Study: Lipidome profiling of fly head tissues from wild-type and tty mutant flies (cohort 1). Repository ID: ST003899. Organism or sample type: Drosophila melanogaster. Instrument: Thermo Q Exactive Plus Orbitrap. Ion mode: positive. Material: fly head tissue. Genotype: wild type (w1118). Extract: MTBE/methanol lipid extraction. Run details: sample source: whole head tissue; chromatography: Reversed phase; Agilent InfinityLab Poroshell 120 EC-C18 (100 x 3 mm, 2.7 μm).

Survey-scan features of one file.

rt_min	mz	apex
12.43	508.427	1.0e5
12.43	834.568	9.5e4
12.43	653.463	9.3e4
12.43	808.606	8.7e4
12.43	339.289	7.3e4
12.43	397.368	6.4e4
12.43	445.331	6.4e4
12.43	545.461	5.8e4
12.44	688.491	4.6e5
12.44	643.896	2.8e5
12.44	602.858	1.1e5
12.44	834.593	1.1e5
12.44	326.342	7.5e4
12.44	564.498	7.3e4
12.44	399.178	6.4e4
12.45	634.389	1.2e5
12.45	887.611	1.1e5
12.46	421.322	3.9e5
12.46	564.507	1.6e5
12.46	798.527	1.6e5
12.46	948.653	1.0e5
12.46	820.606	7.5e4
12.47	769.499	5.1e5
12.47	834.622	3.7e5
12.47	763.520	2.9e5
12.47	478.368	2.5e5
12.47	882.587	2.3e5
12.47	907.609	1.5e5
12.47	407.166	1.4e5
12.47	337.274	1.4e5
12.47	918.371	1.2e5
12.47	579.293	1.2e5
12.47	552.428	9.6e4
12.47	624.882	6.5e4
12.47	435.314	6.4e4
12.47	658.525	6.2e4
12.47	507.460	5.9e4
12.48	430.389	3.6e5
12.48	778.559	1.9e5
12.48	899.504	1.4e5
